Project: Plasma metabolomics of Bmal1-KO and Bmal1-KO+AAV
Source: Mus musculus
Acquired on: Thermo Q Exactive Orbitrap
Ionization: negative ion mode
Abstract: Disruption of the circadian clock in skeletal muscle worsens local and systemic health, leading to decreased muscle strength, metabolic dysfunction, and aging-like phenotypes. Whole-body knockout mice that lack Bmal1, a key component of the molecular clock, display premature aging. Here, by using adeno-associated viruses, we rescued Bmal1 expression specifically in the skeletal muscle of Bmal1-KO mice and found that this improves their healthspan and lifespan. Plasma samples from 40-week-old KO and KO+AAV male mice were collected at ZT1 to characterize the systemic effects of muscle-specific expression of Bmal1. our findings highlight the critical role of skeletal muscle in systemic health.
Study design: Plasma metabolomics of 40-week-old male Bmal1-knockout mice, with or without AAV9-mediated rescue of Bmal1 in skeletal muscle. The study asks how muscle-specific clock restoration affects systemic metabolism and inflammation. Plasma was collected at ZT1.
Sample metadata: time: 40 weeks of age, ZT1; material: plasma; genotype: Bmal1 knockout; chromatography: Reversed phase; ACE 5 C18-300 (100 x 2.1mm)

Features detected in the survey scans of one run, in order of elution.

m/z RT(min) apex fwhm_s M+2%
259.027 9.40 1.0e5 3 8
184.098 9.41 1.1e5 3 -
159.102 9.42 2.9e5 16 -
383.171 9.43 1.3e5 3 -
514.284 9.44 8.4e5 3 8
145.087 9.44 7.4e5 6 -
186.113 9.44 5.5e5 3 -
198.113 9.46 1.2e5 3 -
218.121 9.47 1.4e5 2 -
143.071 9.49 1.1e5 14 -
336.997 9.49 6.6e5 3 5
330.980 9.49 2.5e5 3 -
448.110 9.49 2.0e5 2 7
403.052 9.49 1.9e5 2 -
987.514 9.49 1.1e5 3 -
92.007 9.49 1.0e5 22 -
79.956 9.49 6.3e5 3 -
258.981 9.49 2.7e5 3 34
90.027 9.50 1.1e5 2 -
280.980 9.50 1.0e5 2 -
286.000 9.50 2.0e5 4 -
103.040 9.50 1.6e5 2 -
313.036 9.50 2.3e5 4 -
618.308 9.50 2.1e5 2 -
485.106 9.51 3.0e5 3 8
215.009 9.51 1.5e5 3 -
227.129 9.51 1.2e5 3 -
299.005 9.51 2.3e5 3 -
197.081 9.51 1.2e5 3 -
428.078 9.52 2.0e5 2 -
340.041 9.52 2.3e5 3 -
409.140 9.52 1.5e5 2 -
334.133 9.53 1.5e5 3 -
262.025 9.53 1.3e5 3 41
956.483 9.53 4.7e5 3 19
254.101 9.53 1.2e5 2 -
275.095 9.54 4.2e5 3 5
263.128 9.54 2.2e5 3 -
103.040 9.57 1.7e5 121 -
245.139 9.57 1.1e5 4 -
178.051 9.57 1.3e5 3 -
237.124 9.58 6.3e5 3 3
157.012 9.58 5.9e5 33 1
90.027 9.58 1.0e5 6 -
245.093 9.58 1.8e5 3 -
173.082 9.59 1.8e5 4 -
319.122 9.59 3.8e5 3 3
224.999 9.59 1.1e5 23 -
180.973 9.60 4.2e5 35 -
214.145 9.60 1.8e5 3 -
273.171 9.63 2.0e5 3 -
780.360 9.63 2.5e5 3 14
271.155 9.64 1.5e5 3 -
261.113 9.64 1.4e5 3 -
227.092 9.65 1.9e5 3 -
182.988 9.65 1.3e5 3 -
189.113 9.66 2.5e5 5 -
160.040 9.66 2.5e5 3 -
395.243 9.66 1.8e5 2 -
186.113 9.67 1.9e5 3 -
275.096 9.67 1.1e5 3 3
157.087 9.68 2.2e5 9 -
155.108 9.68 1.2e5 3 -
512.268 9.69 3.4e5 3 9
173.118 9.70 1.4e5 4 -
371.080 9.70 1.0e5 3 -
185.118 9.70 1.2e5 5 -
221.080 9.70 1.1e5 5 -
242.943 9.70 1.7e5 85 -
263.005 9.70 1.6e5 3 15
90.027 9.70 1.0e5 11 -
335.171 9.71 2.0e5 2 -
189.017 9.71 1.8e5 3 -
199.097 9.72 8.8e5 4 1
243.123 9.72 2.0e5 3 -
266.139 9.73 1.2e5 3 -
208.101 9.74 1.1e5 3 -
266.101 9.75 4.1e5 3 -
337.038 9.76 2.1e5 3 4
273.170 9.76 2.3e5 3 -
473.145 9.79 1.9e5 3 6
417.119 9.79 1.3e5 3 -
512.268 9.82 2.3e5 3 9
272.096 9.83 2.0e5 3 -
229.144 9.85 1.5e5 3 -
227.090 9.85 7.3e5 3 -
343.025 9.85 3.8e5 3 5
266.101 9.85 3.4e5 3 -
457.018 9.85 2.2e5 3 4
406.021 9.85 1.5e5 3 -
433.057 9.85 1.2e5 3 -
665.076 9.85 1.1e5 2 21
207.069 9.85 2.6e5 3 19
379.002 9.85 1.6e5 3 36
155.071 9.88 1.1e5 9 -
273.170 9.89 4.7e5 4 -
171.102 9.89 3.6e5 16 -
223.095 9.89 1.4e5 4 -
259.097 9.91 3.1e5 3 -
242.139 9.91 1.4e5 3 -
269.176 9.92 3.0e5 3 -
257.176 9.94 1.5e5 3 -
909.463 9.94 1.4e5 3 -
279.090 9.95 1.5e5 3 -
303.145 9.96 3.0e5 3 -
229.144 9.97 3.5e5 3 -
213.113 9.97 1.4e5 3 -
316.947 9.97 1.4e5 14 -
786.912 9.98 3.2e5 3 -
185.118 9.98 2.3e5 4 -
288.091 9.98 1.5e5 3 -
291.083 9.99 1.1e5 55 -
223.095 10.00 2.6e5 3 -
275.005 10.00 2.2e5 3 9
174.056 10.00 1.8e5 3 -
303.127 10.01 5.1e5 3 -
225.113 10.01 1.6e5 3 -
129.976 10.01 1.3e5 32 -
433.114 10.02 6.6e5 3 5
187.134 10.02 3.3e5 3 -
736.388 10.02 3.1e5 3 -
248.960 10.03 3.0e5 35 -
685.865 10.04 2.0e5 2 -
415.197 10.04 1.2e5 3 -
231.160 10.04 1.1e5 3 -
229.061 10.05 3.1e5 3 -
498.289 10.05 4.8e5 3 8
185.082 10.06 1.4e5 4 -
158.978 10.06 4.9e5 113 -
393.228 10.06 4.5e5 2 4
151.040 10.06 1.2e5 3 -
377.069 10.07 7.4e5 2 5
213.113 10.07 2.2e5 3 -
349.002 10.08 1.6e5 3 -
293.116 10.08 1.1e5 6 -
226.027 10.09 3.6e5 4 -
253.063 10.09 1.8e5 3 -
230.057 10.09 3.1e5 2 -
290.143 10.10 1.6e5 2 -
198.113 10.10 1.1e5 5 -
373.150 10.10 1.2e5 2 -
227.129 10.10 1.2e5 3 -
146.961 10.10 1.0e5 113 -
347.124 10.10 8.4e5 3 -
199.008 10.11 3.4e5 3 -
469.126 10.11 2.9e5 1 -
271.007 10.11 2.3e5 2 -
373.075 10.11 1.5e5 2 -
208.030 10.11 1.4e5 2 -
278.027 10.11 1.1e5 3 -
155.107 10.11 4.0e5 2 -
199.097 10.11 2.5e5 3 -
332.117 10.11 1.8e5 3 -
201.005 10.11 1.2e5 2 -
373.128 10.11 1.2e5 2 -
277.024 10.12 8.1e5 3 -
301.061 10.12 2.0e5 1 -
512.143 10.12 1.1e5 2 -
255.159 10.13 1.5e5 3 -
203.129 10.13 1.3e5 2 -
422.175 10.14 2.4e5 2 -
283.128 10.14 2.1e5 3 -
206.351 10.14 2.1e5 1 -
205.734 10.14 1.8e5 1 -
326.124 10.14 1.6e5 2 -
394.098 10.14 1.4e5 4 -
364.162 10.14 1.3e5 3 -
92.007 10.14 1.1e5 21 -
107.049 10.14 8.4e5 3 -
318.092 10.14 1.9e5 2 -
599.201 10.15 7.1e5 2 14
886.335 10.15 7.5e5 2 16
651.214 10.15 1.7e5 3 -
205.740 10.15 1.5e5 2 -
880.317 10.15 1.1e5 2 -
98.995 10.15 1.1e5 2 -
316.095 10.15 5.6e5 2 -
213.113 10.15 2.5e5 3 -
228.160 10.15 1.3e5 3 -
645.196 10.15 1.2e5 2 -
365.097 10.16 2.3e5 3 -
376.106 10.16 1.4e5 3 -
350.111 10.16 2.0e5 4 -
97.059 10.17 2.3e5 2 -
364.081 10.17 1.8e5 4 -
206.355 10.17 1.6e5 2 -
253.107 10.17 1.5e5 3 -
338.077 10.17 3.1e5 4 39
410.077 10.17 3.0e5 4 -
416.093 10.17 6.8e5 5 -
101.024 10.17 1.6e5 124 -
201.149 10.18 3.9e5 3 -
171.102 10.18 2.0e5 4 -
445.160 10.18 1.8e5 1 -
229.144 10.18 6.4e5 2 -
301.063 10.18 2.2e5 2 -
484.081 10.18 1.1e5 2 -
387.117 10.18 1.0e5 2 -
392.132 10.18 1.0e5 2 -
304.081 10.19 1.5e5 2 -
277.024 10.19 4.5e5 3 -
337.156 10.19 1.7e5 2 -
241.106 10.19 4.6e5 3 -
226.027 10.19 3.0e5 5 -
253.063 10.19 2.5e5 3 -
347.243 10.19 1.2e5 2 -
209.037 10.20 8.4e5 6 2
268.116 10.20 2.3e5 2 -
233.121 10.24 1.4e5 3 -
214.145 10.24 1.1e5 3 -
211.134 10.25 4.8e5 3 -
198.113 10.26 1.8e5 3 -
201.113 10.26 1.2e5 5 -
353.033 10.26 4.8e5 3 4
253.050 10.27 6.8e5 3 2
257.139 10.27 1.1e5 3 -
158.978 10.29 4.8e5 81 -
277.111 10.29 3.6e5 3 3
143.035 10.29 1.1e5 7 -
213.113 10.30 2.4e5 4 -
255.160 10.30 1.1e5 3 -
308.005 10.32 8.6e5 4 8
369.227 10.32 1.3e5 3 -
239.092 10.33 3.7e5 4 -
186.980 10.33 1.8e5 4 32
242.943 10.35 1.7e5 80 -
187.097 10.36 1.2e5 4 -
281.175 10.37 1.0e5 3 -
227.090 10.38 2.0e5 3 -
198.113 10.40 1.1e5 3 -
251.096 10.41 2.9e5 3 4
169.087 10.42 1.2e5 5 -
138.020 10.43 1.5e5 12 -
203.129 10.43 1.8e5 3 -
251.129 10.44 3.3e5 7 -
319.116 10.44 1.3e5 9 -
326.106 10.45 2.6e5 3 4
185.118 10.46 3.0e5 3 -
186.056 10.47 3.1e5 3 -
403.270 10.47 1.4e5 3 -
225.113 10.47 1.3e5 4 -
255.160 10.48 1.2e5 3 -
187.134 10.49 2.0e5 3 -
299.005 10.49 1.0e5 3 10
200.129 10.50 4.1e5 3 -
222.113 10.51 1.9e5 3 -
257.176 10.53 1.2e5 3 -
367.139 10.54 1.9e5 3 -
201.113 10.54 1.7e5 9 -
180.973 10.55 4.1e5 50 -
309.101 10.55 3.9e5 4 4
339.977 10.56 3.7e5 3 13
271.155 10.56 1.3e5 5 -
263.059 10.56 3.1e5 4 6
145.051 10.56 1.7e5 4 -
244.155 10.56 1.6e5 3 -
237.111 10.57 2.3e5 3 -
535.327 10.59 1.0e5 5 12
222.113 10.61 5.1e5 3 1
227.129 10.62 2.3e5 11 -
498.289 10.63 1.7e5 7 8
297.132 10.63 1.0e5 3 -
229.144 10.63 7.5e5 3 1
201.149 10.63 1.8e5 5 -
151.040 10.64 1.1e5 5 -
277.072 10.64 1.7e5 3 -
287.222 10.64 1.2e5 3 -
329.233 10.65 6.9e5 4 3
171.103 10.65 3.5e5 3 -
224.129 10.65 3.2e5 3 -
310.163 10.67 1.4e5 3 -
202.051 10.68 6.2e5 3 -
157.012 10.68 4.1e5 49 -
181.087 10.69 1.8e5 4 -
324.046 10.69 1.2e5 3 -
173.118 10.69 7.7e5 4 -
256.059 10.69 1.5e5 3 -
241.106 10.69 1.1e5 4 -
168.030 10.70 1.1e5 8 -
228.160 10.70 1.0e5 3 -
257.176 10.71 9.0e5 3 1
377.181 10.72 1.1e5 3 -
183.102 10.72 3.8e5 3 -
185.118 10.73 3.2e5 3 -
216.066 10.73 1.4e5 3 -
453.286 10.74 2.7e5 2 5
287.222 10.74 1.7e5 3 -
222.113 10.75 2.0e5 3 -
225.074 10.75 1.3e5 5 -
225.149 10.76 3.5e5 3 -
498.289 10.76 4.1e5 3 8
267.087 10.77 3.2e5 3 -
375.184 10.77 2.7e5 4 -
209.118 10.77 1.1e5 4 -
381.183 10.77 4.5e5 3 32
459.200 10.77 1.5e5 3 4
169.087 10.78 1.4e5 5 -
224.129 10.79 2.7e5 3 -
271.155 10.80 1.1e5 3 -
335.125 10.80 3.3e5 3 3
244.043 10.82 2.3e5 3 4
227.129 10.85 3.1e5 3 -
198.059 10.86 3.0e5 3 5
330.138 10.86 2.7e5 3 4
257.176 10.86 1.1e5 3 -
328.122 10.87 7.5e5 3 4
453.285 10.87 1.0e5 3 -
246.117 10.87 3.9e5 3 4
290.101 10.89 2.3e5 3 -
228.160 10.90 1.6e5 3 -
129.976 10.90 1.4e5 47 -
209.082 10.90 1.3e5 3 -
346.169 10.91 2.3e5 3 4
345.155 10.91 1.3e5 3 -
165.055 10.92 1.2e5 3 -
431.207 10.92 1.4e5 3 -
215.129 10.93 1.3e5 4 -
169.123 10.93 1.3e5 3 -
213.113 10.93 1.0e5 3 -
369.155 10.94 1.4e5 3 -
226.145 10.95 4.6e5 3 1
775.679 10.95 1.8e5 3 -
316.947 10.95 1.7e5 48 -
229.144 10.98 3.7e5 3 -
326.127 11.02 1.5e5 3 -
290.095 11.02 1.2e5 3 -
157.064 11.02 2.0e5 3 -
360.097 11.02 2.0e5 3 -
84.081 11.02 1.4e5 2 -
369.155 11.02 1.2e5 2 -
314.101 11.02 1.2e5 3 -
314.183 11.02 1.1e5 3 -
366.114 11.02 7.4e5 3 -
461.286 11.02 3.5e5 2 8
342.153 11.02 2.3e5 3 -
434.101 11.02 1.7e5 4 -
551.255 11.02 1.4e5 2 -
315.117 11.03 3.7e5 3 -
288.098 11.03 3.5e5 3 -
453.285 11.04 6.4e5 3 6
407.279 11.04 1.1e5 3 -
255.121 11.06 2.6e5 3 -
193.050 11.06 2.5e5 3 -
185.118 11.06 1.6e5 4 -
297.047 11.06 1.8e5 3 15
163.040 11.06 1.8e5 6 -
298.165 11.08 1.4e5 2 -
301.121 11.09 1.4e5 8 -
203.129 11.10 2.0e5 3 -
207.102 11.10 1.4e5 4 -
285.207 11.10 1.8e5 3 -
251.126 11.11 2.4e5 3 -
412.141 11.11 1.8e5 3 7
556.325 11.12 2.3e5 3 7
257.176 11.15 2.3e5 3 -
533.311 11.15 5.5e5 3 7
321.147 11.16 1.5e5 8 -
262.145 11.17 3.0e5 3 -
238.108 11.19 2.0e5 3 -
403.046 11.19 1.5e5 3 7
359.189 11.20 8.0e5 4 4
173.118 11.20 4.0e5 5 -
241.144 11.21 1.5e5 3 -
215.165 11.22 3.7e5 3 -
226.145 11.23 2.5e5 6 -
247.058 11.25 5.7e5 3 2
393.228 11.25 2.0e5 3 4
531.296 11.25 1.2e5 3 -
264.049 11.26 1.3e5 4 -
180.079 11.27 2.2e5 4 -
307.130 11.27 2.2e5 3 -
181.088 11.27 1.2e5 4 -
269.045 11.27 1.8e5 3 -
190.051 11.27 1.4e5 3 -
342.138 11.29 2.6e5 3 4
239.059 11.30 5.3e5 3 -
288.145 11.31 2.9e5 3 -
214.072 11.31 2.1e5 3 -
316.947 11.33 1.7e5 28 -
270.171 11.33 4.1e5 4 -
248.960 11.33 3.2e5 29 -
253.106 11.33 1.1e5 3 -
211.134 11.34 1.5e5 3 -
169.087 11.35 1.4e5 5 -
357.061 11.35 1.0e5 3 -
243.102 11.36 2.5e5 3 -
199.134 11.36 1.4e5 7 -
102.956 11.36 1.9e5 80 -
165.092 11.39 4.6e5 3 -
129.976 11.39 1.5e5 28 -
253.144 11.39 1.4e5 5 -
227.129 11.39 1.3e5 4 -
140.986 11.39 1.0e5 82 -
163.076 11.40 1.5e5 3 -
190.928 11.40 1.2e5 81 -
113.989 11.41 1.3e5 82 -
146.938 11.41 1.2e5 81 -
294.132 11.42 1.7e5 3 -
171.066 11.42 1.6e5 3 -
288.145 11.43 2.1e5 3 -
